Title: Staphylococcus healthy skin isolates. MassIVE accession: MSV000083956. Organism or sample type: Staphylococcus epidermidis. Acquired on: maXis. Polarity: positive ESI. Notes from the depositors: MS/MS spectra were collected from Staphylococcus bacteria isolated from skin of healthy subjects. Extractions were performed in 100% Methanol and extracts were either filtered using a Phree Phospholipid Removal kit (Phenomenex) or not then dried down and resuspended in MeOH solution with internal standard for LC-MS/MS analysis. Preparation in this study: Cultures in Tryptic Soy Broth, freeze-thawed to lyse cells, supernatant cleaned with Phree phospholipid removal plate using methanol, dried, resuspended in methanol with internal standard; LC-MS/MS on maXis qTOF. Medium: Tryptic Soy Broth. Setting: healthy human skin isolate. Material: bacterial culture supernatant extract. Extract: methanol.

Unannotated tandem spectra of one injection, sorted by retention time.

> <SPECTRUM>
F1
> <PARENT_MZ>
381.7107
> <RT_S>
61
110.071|12;
129.102|26;
136.076|100;
181.098|35;
215.139|42;
239.149|23;
240.135|16;
292.125|29;
380.190|36;
381.711|49
END

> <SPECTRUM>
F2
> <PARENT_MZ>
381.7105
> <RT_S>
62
129.101|20;
136.075|100;
181.096|35;
215.139|50;
239.113|13;
239.150|20;
240.134|21;
292.131|42;
380.193|31;
381.708|49
END

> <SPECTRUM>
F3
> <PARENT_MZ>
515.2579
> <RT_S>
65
110.073|5;
129.102|5;
155.081|6;
186.122|10;
214.120|5;
244.165|7;
302.136|100;
303.138|11;
513.270|5;
515.251|31
END

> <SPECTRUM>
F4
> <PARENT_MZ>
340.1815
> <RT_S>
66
110.072|16;
147.079|9;
227.105|23;
244.130|100;
245.130|13;
266.126|21;
288.116|8;
305.138|10;
323.144|19;
324.154|8
END

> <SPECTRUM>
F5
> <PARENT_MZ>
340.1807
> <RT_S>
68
110.069|20;
147.078|17;
227.105|32;
244.131|100;
245.134|10;
246.131|9;
266.125|33;
288.113|9;
305.136|15;
323.146|23
END

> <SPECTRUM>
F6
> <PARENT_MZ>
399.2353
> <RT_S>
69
116.070|4;
148.063|3;
158.072|2;
158.090|6;
175.118|8;
188.070|17;
197.130|10;
205.097|11;
230.112|3;
399.235|100
END

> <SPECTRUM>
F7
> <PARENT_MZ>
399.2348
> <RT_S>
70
148.062|4;
158.094|12;
175.118|8;
188.070|16;
197.128|11;
205.098|16;
206.105|2;
230.117|2;
382.214|3;
399.236|100
END

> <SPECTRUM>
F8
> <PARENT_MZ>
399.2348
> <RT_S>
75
158.091|6;
175.118|4;
184.117|2;
197.128|9;
205.095|4;
229.120|10;
230.113|4;
332.141|3;
382.201|3;
399.232|100
END

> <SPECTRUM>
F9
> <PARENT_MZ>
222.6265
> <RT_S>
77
84.042|19;
86.094|25;
115.087|61;
130.051|100;
165.033|20;
166.116|20;
172.105|20;
173.130|49;
185.170|25;
201.121|23
END

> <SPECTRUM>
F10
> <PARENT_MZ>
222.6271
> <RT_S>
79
99.007|20;
101.063|17;
115.086|18;
128.096|15;
129.106|16;
130.049|100;
158.068|21;
173.125|60;
186.081|19;
201.127|30
END

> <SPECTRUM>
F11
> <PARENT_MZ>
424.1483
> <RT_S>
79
102.057|37;
120.081|33;
147.077|100;
223.108|21;
230.155|25;
241.085|22;
244.129|56;
259.109|31;
276.139|22;
277.127|26
END

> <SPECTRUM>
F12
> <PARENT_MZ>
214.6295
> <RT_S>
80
84.049|27;
102.067|27;
116.070|29;
130.052|100;
167.131|32;
179.136|22;
183.153|24;
185.150|20;
199.104|20;
213.129|35
END

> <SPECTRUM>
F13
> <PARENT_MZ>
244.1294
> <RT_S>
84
84.083|9;
104.054|10;
129.104|16;
147.076|17;
147.110|15;
183.147|11;
217.089|8;
217.132|10;
229.122|10;
244.131|100
END

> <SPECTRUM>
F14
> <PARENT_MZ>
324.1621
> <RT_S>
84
157.102|9;
183.150|41;
200.151|10;
213.092|13;
229.155|55;
230.161|12;
244.140|10;
272.135|100;
273.144|16;
301.155|18
END

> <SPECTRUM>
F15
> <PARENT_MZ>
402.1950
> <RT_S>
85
133.061|99;
148.059|48;
171.112|64;
225.158|56;
230.116|54;
232.130|86;
235.096|49;
270.181|100;
332.143|43;
400.230|83
END

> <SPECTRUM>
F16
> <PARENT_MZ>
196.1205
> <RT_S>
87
103.051|12;
120.082|100;
121.070|12;
129.105|13;
130.087|29;
137.071|11;
147.080|14;
147.115|30;
169.117|11;
169.138|37
END

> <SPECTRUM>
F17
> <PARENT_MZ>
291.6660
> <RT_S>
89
84.046|48;
129.102|80;
181.137|64;
215.140|82;
227.139|57;
240.129|62;
241.102|57;
245.153|62;
247.109|100;
254.154|83
END

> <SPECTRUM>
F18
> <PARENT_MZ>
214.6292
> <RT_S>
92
84.037|12;
101.073|9;
102.052|12;
130.050|100;
147.108|12;
157.135|31;
166.124|19;
185.132|14;
196.066|10;
213.086|11
END

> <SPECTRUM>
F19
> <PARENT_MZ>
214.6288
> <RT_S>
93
84.044|34;
115.085|11;
130.050|100;
131.051|7;
157.134|6;
169.100|9;
185.130|26;
199.106|11;
201.124|6;
213.119|15
END

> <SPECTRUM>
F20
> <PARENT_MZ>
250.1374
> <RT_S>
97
104.053|26;
110.075|11;
120.081|100;
121.086|11;
156.077|60;
166.059|8;
219.149|42;
235.118|26;
247.118|10;
247.148|19
END

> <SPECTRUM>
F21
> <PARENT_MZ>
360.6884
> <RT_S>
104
110.071|28;
116.070|100;
129.103|31;
176.122|18;
185.161|16;
225.122|18;
227.175|25;
244.126|27;
251.148|21;
360.688|74
END

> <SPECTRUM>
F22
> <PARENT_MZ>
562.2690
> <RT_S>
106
185.095|11;
215.100|13;
244.131|17;
245.077|18;
316.150|9;
331.162|51;
344.146|12;
358.160|7;
559.277|7;
562.270|100
END

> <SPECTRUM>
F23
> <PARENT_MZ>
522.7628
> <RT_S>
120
217.115|23;
235.093|14;
242.149|11;
244.163|55;
261.124|90;
332.144|37;
341.216|100;
520.246|14;
521.258|9;
522.764|27
END

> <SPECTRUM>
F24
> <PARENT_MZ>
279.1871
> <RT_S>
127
84.081|3;
86.096|3;
116.071|100;
117.074|6;
129.103|13;
212.142|3;
230.151|19;
256.167|7;
270.186|4;
279.187|6
END

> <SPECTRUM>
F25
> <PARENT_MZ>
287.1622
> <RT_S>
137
86.098|4;
112.087|4;
116.071|100;
120.082|15;
186.135|7;
197.101|6;
213.152|6;
214.130|33;
215.134|7;
217.139|4
END

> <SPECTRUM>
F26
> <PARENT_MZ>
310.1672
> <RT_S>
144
86.099|9;
104.052|100;
130.055|11;
217.138|16;
244.167|66;
245.134|15;
245.167|13;
251.122|20;
279.121|25;
310.167|19
END

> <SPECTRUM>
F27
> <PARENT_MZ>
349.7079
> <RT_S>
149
129.106|14;
143.118|100;
171.113|74;
171.150|24;
183.150|47;
199.110|13;
211.145|32;
217.118|60;
312.192|60;
318.168|14
END

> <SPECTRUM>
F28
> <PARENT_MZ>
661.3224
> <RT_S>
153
191.083|10;
229.156|31;
244.130|32;
245.101|8;
356.129|36;
357.133|8;
461.242|14;
643.316|11;
652.406|17;
661.322|100
END

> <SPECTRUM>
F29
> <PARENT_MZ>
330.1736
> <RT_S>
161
102.055|14;
143.117|12;
148.060|26;
171.113|30;
217.133|33;
218.136|8;
227.103|15;
245.114|100;
246.119|9;
268.165|26
END

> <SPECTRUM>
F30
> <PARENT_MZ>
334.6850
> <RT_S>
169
86.096|6;
167.081|10;
184.108|9;
195.076|7;
201.123|100;
202.127|10;
212.102|46;
229.119|31;
229.155|50;
230.158|7
END
